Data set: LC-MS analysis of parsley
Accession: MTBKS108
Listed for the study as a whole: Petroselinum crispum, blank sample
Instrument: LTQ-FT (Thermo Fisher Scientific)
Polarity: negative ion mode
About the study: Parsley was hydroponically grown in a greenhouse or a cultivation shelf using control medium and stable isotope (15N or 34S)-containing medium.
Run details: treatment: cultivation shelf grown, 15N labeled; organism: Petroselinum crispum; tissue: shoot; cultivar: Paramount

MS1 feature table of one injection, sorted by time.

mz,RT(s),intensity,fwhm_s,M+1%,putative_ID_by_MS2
433.208,2411,2.1e5,12,17,
683.277,2417,1.6e5,17,29,
277.129,2417,1.3e5,9,-,
781.145,2420,1.9e6,15,32,
735.272,2422,2.3e5,13,32,
753.282,2426,5.5e5,15,32,
627.251,2426,3.8e5,18,26,
477.162,2426,2.2e5,16,16,
811.194,2431,2.3e5,15,34,
321.119,2431,1.3e5,26,-,
643.245,2433,3.4e6,22,26,
733.219,2433,9.2e5,17,29,
411.093,2433,3.5e5,27,18,
785.345,2433,1.8e5,15,36,
823.194,2433,1.7e5,23,37,
367.104,2433,1.6e5,27,19,
277.129,2435,3.0e5,19,12,
667.282,2435,2.2e5,23,28,
759.330,2437,2.4e5,12,31,
497.224,2437,1.7e5,17,20,
491.050,2439,1.8e5,14,15,
783.329,2439,1.4e5,28,39,
483.209,2439,1.2e5,14,19,
811.157,2441,8.9e5,18,32,
737.287,2445,2.2e5,14,33,
827.261,2447,2.2e5,12,38,
461.166,2451,8.0e5,15,16,
415.161,2451,2.2e5,15,21,
501.219,2457,1.4e5,14,19,
499.239,2459,5.8e5,18,19,
507.208,2461,5.8e5,16,20,
893.423,2461,1.3e5,14,37,
439.182,2465,1.0e6,18,15,
879.370,2465,1.4e5,12,41,
901.392,2465,1.3e5,14,40,
785.345,2467,1.3e5,14,35,
391.161,2469,3.1e5,18,15,
371.098,2478,1.2e5,17,15,
569.224,2480,2.1e5,14,24,
597.240,2482,1.6e5,14,22,
523.219,2482,1.6e5,14,31,
511.240,2486,1.7e5,24,22,
509.224,2490,3.4e5,16,22,
485.224,2490,1.9e5,14,18,
789.319,2496,3.0e5,12,32,
819.294,2500,1.5e5,13,33,
523.204,2502,5.8e5,15,21,
659.220,2502,1.3e5,19,34,
849.304,2505,1.2e6,14,36,
749.231,2505,7.1e5,14,33,
785.289,2507,5.1e5,14,34,
499.241,2507,1.4e5,16,23,
779.335,2509,1.3e6,13,35,
651.192,2512,2.7e7,22,33,
325.093,2512,7.5e6,26,-,
741.262,2512,2.3e5,28,39,
743.277,2514,2.3e6,17,35,
787.304,2514,3.2e5,31,41,
597.183,2516,9.1e5,15,24,
923.285,2516,7.2e5,15,40,
915.280,2516,2.5e5,15,40,
797.289,2518,5.5e5,19,38,
799.305,2518,2.6e5,17,41,
721.293,2518,1.2e5,24,36,
737.194,2522,9.6e5,12,29,
781.270,2522,4.8e5,14,34,
663.193,2524,2.2e5,16,30,
367.103,2524,1.3e5,30,20,
883.289,2524,1.2e5,12,46,
411.093,2526,4.1e5,17,15,
697.235,2526,1.8e5,13,33,
501.175,2526,1.6e5,13,21,
371.135,2531,1.8e5,15,16,
935.247,2533,1.4e5,15,40,
509.224,2533,1.4e5,19,22,
609.145,2536,1.4e6,13,24,C27H29O16-
549.255,2539,6.6e5,15,24,
511.239,2548,3.5e5,16,20,
499.240,2550,1.5e5,18,20,
547.239,2552,8.7e5,14,21,
507.208,2552,6.5e5,25,19,
587.198,2564,2.8e5,16,27,
591.193,2566,1.4e5,22,27,
589.176,2570,2.0e6,18,21,
1179.365,2570,2.3e5,14,53,
1279.410,2570,1.6e5,12,76,
1059.323,2570,1.5e5,14,52,
549.256,2574,3.2e5,13,21,
1109.374,2574,1.8e5,13,53,
565.192,2579,2.2e6,15,26,
469.135,2581,6.5e5,27,19,
735.226,2585,1.4e6,12,28,
689.221,2585,6.6e5,12,28,
567.208,2585,1.5e5,16,24,
733.211,2591,2.2e5,12,34,
749.287,2608,1.3e5,24,-,
547.240,2613,3.3e5,16,25,
857.345,2613,1.8e5,13,35,
311.114,2613,1.2e5,24,14,
711.214,2615,4.8e5,18,28,
357.119,2615,1.2e5,22,15,
347.117,2617,1.7e5,24,12,
497.167,2617,1.6e5,18,24,
703.228,2617,1.2e5,20,36,
733.211,2628,5.5e5,15,32,
689.221,2628,1.4e5,15,36,
417.213,2634,1.5e5,15,20,
569.245,2647,1.2e5,14,21,
675.177,2651,3.6e6,21,26,
453.198,2651,1.4e5,17,16,
419.192,2655,1.3e5,25,18,
533.188,2657,1.5e5,17,24,
463.182,2661,3.1e5,14,22,
679.147,2663,1.3e5,20,28,
549.255,2669,1.2e6,13,22,
503.250,2669,1.8e5,13,24,
785.193,2671,6.6e5,15,38,
815.204,2671,1.6e5,13,42,
503.177,2673,2.1e5,15,20,
811.193,2677,2.1e5,17,36,
509.224,2677,1.6e5,30,20,
395.192,2678,4.5e5,14,16,
441.197,2681,1.1e6,14,16,
827.355,2683,1.9e5,10,43,
807.293,2686,2.1e5,10,40,
547.167,2686,1.2e5,14,31,
433.172,2688,2.7e5,17,17,
387.166,2688,1.7e5,16,16,
863.319,2688,1.7e5,12,40,
913.263,2690,1.4e5,13,37,
843.256,2693,2.5e6,13,34,
1227.311,2693,1.3e5,17,63,
823.193,2695,7.7e6,13,38,
411.093,2695,2.7e6,23,-,
367.104,2695,1.4e6,29,14,
901.298,2697,1.5e6,13,41,
881.235,2699,1.7e7,21,43,
633.241,2701,1.3e5,19,23,
1175.336,2701,1.2e5,17,51,
939.277,2704,2.1e7,19,45,
1103.385,2704,2.3e5,15,56,
1285.354,2704,1.2e5,17,64,
469.135,2710,1.2e7,23,-,
1135.283,2712,2.9e5,12,50,
1077.240,2712,1.6e5,12,48,
665.137,2714,3.7e5,10,31,
1137.402,2714,1.2e5,12,78,
433.172,2716,1.5e5,14,-,
1033.282,2718,2.7e6,8,46,
975.242,2718,1.1e6,10,44,
667.255,2718,1.3e5,12,40,
798.213,2720,1.8e5,8,70,
1080.288,2720,1.6e5,8,161,
995.305,2722,8.2e5,13,46,
1051.267,2722,1.3e5,13,117,
846.219,2724,6.2e5,32,-,
697.162,2726,5.1e5,26,32,
769.191,2726,1.8e5,15,81,
981.327,2726,1.3e5,21,52,
899.283,2728,3.4e5,15,42,
1410.368,2728,3.2e5,28,31,
1127.286,2731,3.7e6,32,55,
1173.290,2731,2.5e6,17,52,
1409.867,2731,4.1e5,28,47,
599.117,2731,2.0e5,19,25,
1169.332,2731,1.8e5,17,63,
1163.262,2731,1.3e5,19,72,
626.135,2733,4.6e5,17,19,
859.230,2733,2.6e5,17,40,
846.720,2733,2.3e5,32,-,
627.131,2733,1.8e5,19,29,
1029.346,2735,1.6e5,13,47,
1017.347,2735,1.5e5,13,50,
1409.365,2739,2.8e5,28,-,
979.311,2739,2.4e5,21,52,
845.215,2741,1.5e6,32,81,
1127.789,2741,1.1e6,35,31,
868.217,2741,1.9e5,30,77,
563.140,2743,4.2e6,39,25,C26H27O14-
609.145,2745,5.9e6,41,24,
991.273,2748,1.8e6,22,48,
855.257,2750,2.4e5,16,37,
383.135,2750,2.0e5,18,15,
429.140,2750,1.5e5,20,27,
597.183,2755,2.0e5,13,22,
871.194,2755,1.9e5,14,36,
655.245,2757,1.4e5,19,31,
1033.285,2758,1.6e5,16,54,
469.135,2762,2.6e5,25,19,
1157.302,2764,2.7e5,21,61,
697.265,2764,2.7e5,18,32,
1203.307,2764,2.0e5,19,62,
929.294,2766,1.6e5,13,45,
1063.296,2769,1.7e5,17,58,
639.155,2771,3.2e6,18,-,
1233.315,2771,1.7e6,13,56,
1187.313,2771,4.1e5,13,61,
641.162,2771,1.3e5,18,-,
963.279,2773,1.6e5,15,47,
843.424,2782,1.5e5,17,44,
639.155,2792,3.2e6,25,24,
593.150,2794,4.2e6,23,26,
1233.312,2794,2.6e6,17,53,
1187.312,2794,2.4e6,21,58,
727.172,2794,3.0e5,19,32,
465.198,2805,8.0e5,14,17,
419.192,2805,1.7e5,16,26,
1051.369,2805,1.7e5,14,50,
595.167,2806,2.6e5,14,29,
613.214,2806,1.5e5,24,31,
1243.302,2814,4.2e5,17,63,
649.140,2820,4.8e6,15,26,
605.151,2820,9.0e5,15,26,
1299.292,2820,3.0e5,11,63,
591.266,2822,1.3e5,16,26,
665.239,2828,1.2e5,18,37,
609.146,2830,2.7e5,45,24,
563.141,2832,1.8e5,51,27,
417.177,2836,1.5e5,18,19,
847.267,2840,1.7e5,13,38,
431.098,2844,1.2e6,13,20,
863.204,2844,2.9e5,11,45,
491.213,2844,2.4e5,16,20,
735.213,2847,2.4e5,12,33,
899.320,2849,3.3e5,12,47,
681.270,2851,5.9e5,14,31,
1081.248,2851,1.5e5,18,61,
913.430,2851,1.4e5,13,43,
1149.494,2854,3.1e5,13,63,
1031.363,2854,1.2e5,15,43,
467.213,2856,4.1e6,15,18,
935.433,2856,3.6e6,13,42,
1117.362,2858,2.4e6,16,50,
607.167,2858,1.9e5,15,30,
651.155,2860,2.7e6,18,26,
605.151,2863,3.4e6,50,27,
719.183,2863,1.8e5,13,31,
1208.328,2863,1.8e5,11,109,
883.252,2863,1.5e5,13,106,
976.222,2867,1.9e5,43,-,
1300.237,2871,2.1e5,32,58,
843.105,2876,1.6e5,52,-,
562.956,2876,1.4e5,96,-,
517.720,2876,1.2e5,97,-,
614.745,2876,1.2e5,97,-,
1299.289,2878,1.1e7,22,65,
1299.792,2878,8.8e5,39,-,
964.837,2878,1.2e5,96,-,
1300.795,2886,3.3e5,41,-,
974.215,2891,2.6e6,41,91,
649.139,2895,1.5e7,45,24,
1065.311,2897,2.8e5,21,51,
989.222,2904,6.6e5,13,97,
1314.297,2904,2.4e5,13,135,
1329.301,2906,2.5e6,12,64,
1329.805,2906,2.7e5,10,36,
1105.343,2906,1.7e5,16,60,
1004.228,2907,4.3e5,14,84,
597.211,2907,3.3e5,20,34,
1344.310,2910,2.2e5,12,118,
1277.373,2910,1.8e5,14,60,
1359.309,2912,3.6e6,30,67,
635.162,2912,1.4e6,50,30,
1135.354,2914,3.2e5,12,51,
1141.272,2914,1.4e5,16,65,
883.324,2917,3.1e5,12,43,
491.213,2917,1.4e5,14,25,
1077.276,2920,4.0e5,14,52,
1025.345,2920,1.2e5,12,55,
681.166,2922,4.3e5,14,34,
873.340,2922,1.7e5,14,47,
429.140,2924,1.3e5,24,20,
855.255,2928,5.7e6,18,38,
383.135,2928,1.6e6,22,15,
1107.281,2929,4.5e6,22,49,
427.125,2929,2.2e5,24,-,
855.233,2929,1.5e5,22,42,
679.150,2933,1.0e7,47,27,
1019.233,2935,1.6e5,22,113,
1109.404,2939,1.0e6,16,61,
1361.429,2941,4.4e5,12,66,
681.269,2944,6.1e6,13,29,
680.273,2944,4.7e5,13,-,
641.201,2951,1.5e5,20,31,
491.213,2954,2.6e5,17,25,
1415.302,2954,2.0e5,10,83,
511.146,2961,3.3e5,21,24,
647.161,2962,5.9e5,16,29,
735.140,2964,6.6e6,16,31,
679.255,2964,2.1e5,18,36,
605.151,2966,2.5e5,52,26,
709.198,2974,2.2e5,13,36,
663.193,2974,2.1e5,13,36,
649.140,2975,9.4e5,54,26,
493.229,2979,1.1e6,15,22,
821.214,2979,4.4e5,17,39,
447.224,2979,1.9e5,17,19,
1097.374,2979,1.2e5,17,53,
467.213,2981,2.6e5,13,18,
691.151,2991,1.7e5,20,31,
613.250,2995,2.0e5,12,29,
269.046,2997,1.3e5,8,-,
939.315,3001,1.4e5,14,52,
1167.249,3003,2.3e5,24,-,
1035.203,3007,4.4e6,14,51,
517.099,3007,1.3e6,20,-,
473.109,3007,1.0e6,20,20,
269.046,3007,3.7e5,18,15,
776.152,3007,2.1e5,14,73,
1253.252,3007,1.7e5,18,55,
563.104,3009,3.8e5,20,25,
1168.253,3009,1.2e5,24,40,
765.152,3010,4.3e5,22,30,
1129.364,3010,4.2e5,12,46,
611.255,3012,2.1e6,16,23,
1071.320,3012,2.2e5,16,48,
965.332,3015,1.3e5,14,53,
553.214,3019,9.4e5,16,23,
509.224,3019,2.1e5,16,26,
709.177,3028,1.6e5,11,35,
493.229,3032,1.4e6,13,20,
469.229,3032,2.2e5,19,19,
1011.336,3034,1.7e5,13,49,
987.467,3034,1.5e5,9,46,
635.255,3040,8.3e5,15,26,
1065.217,3040,2.2e5,13,54,
677.172,3042,1.8e5,21,31,
735.177,3043,3.4e5,17,32,
299.056,3045,1.3e5,17,16,
613.250,3052,1.9e5,13,30,
679.254,3054,1.8e6,16,31,
678.258,3054,1.6e5,14,-,
481.229,3054,1.3e5,27,-,
591.193,3058,4.8e5,14,27,
1227.375,3058,1.7e5,18,67,
1095.227,3063,6.7e5,14,50,
503.120,3063,3.6e5,18,26,
547.109,3065,1.2e6,18,23,
469.229,3075,3.5e5,16,18,
599.198,3075,1.2e5,20,25,
855.199,3081,1.4e5,16,48,
483.245,3089,1.5e5,12,23,
493.228,3097,2.0e6,18,19,
447.224,3097,3.7e5,24,20,
917.460,3100,1.7e5,12,44,
469.228,3105,1.2e7,15,17,
423.223,3105,4.3e6,15,15,
486.219,3105,2.2e5,16,-,
651.156,3105,1.8e5,16,36,
459.200,3105,1.5e5,18,20,
557.245,3105,1.2e5,18,25,
1173.425,3107,6.9e5,13,58,
893.460,3107,6.6e5,13,40,
1073.373,3107,3.2e5,18,48,
1115.383,3107,2.2e5,13,47,
971.341,3107,1.7e5,15,52,
749.193,3109,4.4e5,20,37,
1003.461,3113,3.0e5,13,48,
821.381,3115,1.7e5,13,38,
579.229,3118,1.0e6,15,24,
535.239,3118,2.0e5,15,29,
493.229,3122,7.2e5,18,19,
719.218,3124,1.8e6,15,29,
693.166,3129,5.2e5,15,30,
637.271,3135,2.4e5,14,30,
825.187,3144,5.5e5,17,35,
791.204,3146,1.4e5,18,39,
795.177,3157,4.9e5,15,35,
533.175,3157,1.6e5,16,26,
847.230,3164,1.5e5,20,45,
639.250,3166,1.5e5,22,28,
493.229,3170,2.8e5,15,21,
649.139,3175,1.8e6,8,27,
605.151,3175,3.4e5,11,29,
625.271,3179,1.6e5,17,24,
1019.304,3192,3.2e5,13,51,
633.146,3198,2.6e5,16,27,
469.229,3202,3.9e5,14,18,
423.223,3202,1.3e5,14,15,
573.255,3204,1.6e5,14,29,
815.276,3219,1.4e5,17,45,
573.125,3221,2.3e5,26,25,
863.334,3225,2.0e5,16,46,
483.245,3230,1.9e5,24,22,
653.150,3232,1.7e5,15,33,
805.218,3238,3.4e6,15,39,
761.230,3238,2.2e5,15,37,
541.250,3241,1.5e5,16,21,
507.187,3261,2.9e5,19,22,
471.129,3267,4.0e5,21,23,
623.140,3269,5.9e5,15,29,
949.335,3271,2.9e5,17,46,
663.259,3281,4.3e5,14,33,
483.244,3286,6.4e5,21,20,
437.239,3286,1.9e5,21,21,
555.265,3298,7.3e5,11,22,
577.287,3310,1.3e5,15,35,
615.171,3315,2.1e6,24,26,
1173.311,3315,5.4e5,19,57,
949.336,3315,4.0e5,14,44,
